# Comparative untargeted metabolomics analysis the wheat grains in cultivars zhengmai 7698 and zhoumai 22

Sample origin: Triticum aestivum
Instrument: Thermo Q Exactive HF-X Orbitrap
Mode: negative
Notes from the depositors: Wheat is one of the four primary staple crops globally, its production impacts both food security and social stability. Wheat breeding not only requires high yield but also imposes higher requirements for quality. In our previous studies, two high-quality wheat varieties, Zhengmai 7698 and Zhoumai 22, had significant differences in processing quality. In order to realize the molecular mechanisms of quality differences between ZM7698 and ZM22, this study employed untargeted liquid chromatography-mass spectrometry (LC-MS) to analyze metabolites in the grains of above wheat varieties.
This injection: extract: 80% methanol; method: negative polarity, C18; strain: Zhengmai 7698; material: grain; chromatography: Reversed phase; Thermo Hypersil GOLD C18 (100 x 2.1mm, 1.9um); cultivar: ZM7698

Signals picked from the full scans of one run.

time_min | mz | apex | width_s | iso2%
1.26 | 180.9304 | 1.6e6 | 2 | -
1.26 | 249.0342 | 1.5e6 | 2 | -
1.26 | 226.0648 | 1.1e6 | 5 | -
1.27 | 354.8414 | 7.0e6 | 3 | -
1.27 | 428.7740 | 5.6e6 | 2 | -
1.27 | 352.8441 | 5.6e6 | 2 | -
1.27 | 189.0043 | 5.5e6 | 3 | -
1.27 | 426.7765 | 4.2e6 | 2 | -
1.27 | 430.7711 | 4.1e6 | 3 | -
1.27 | 356.8387 | 3.1e6 | 2 | -
1.27 | 534.9802 | 2.7e6 | 2 | -
1.27 | 285.0820 | 1.6e6 | 3 | -
1.27 | 191.0014 | 1.5e6 | 3 | -
1.27 | 311.1099 | 1.5e6 | 3 | -
1.27 | 547.0954 | 1.5e6 | 2 | -
1.28 | 600.8814 | 7.6e6 | 2 | -
1.28 | 330.6999 | 7.5e6 | 2 | -
1.28 | 455.0124 | 7.1e6 | 3 | -
1.28 | 258.7643 | 7.0e6 | 2 | -
1.28 | 167.0221 | 7.0e6 | 3 | -
1.28 | 243.9186 | 6.9e6 | 3 | -
1.28 | 528.9456 | 6.6e6 | 3 | -
1.28 | 112.8948 | 5.4e6 | 3 | -
1.28 | 336.6917 | 5.1e6 | 2 | -
1.28 | 278.9115 | 5.0e6 | 2 | -
1.28 | 598.8841 | 4.8e6 | 2 | -
1.28 | 602.8789 | 4.7e6 | 2 | -
1.28 | 256.7671 | 4.1e6 | 2 | -
1.28 | 260.7615 | 3.8e6 | 2 | -
1.28 | 588.9485 | 3.4e6 | 2 | -
1.28 | 317.8513 | 3.2e6 | 3 | -
1.28 | 266.9792 | 3.2e6 | 3 | -
1.28 | 184.8308 | 3.1e6 | 2 | -
1.28 | 319.8487 | 3.1e6 | 2 | -
1.28 | 245.9159 | 3.1e6 | 3 | -
1.28 | 621.0285 | 3.1e6 | 2 | -
1.28 | 316.7230 | 3.0e6 | 2 | -
1.28 | 182.8338 | 2.9e6 | 3 | -
1.28 | 320.7645 | 2.5e6 | 3 | -
1.28 | 623.0257 | 2.4e6 | 2 | -
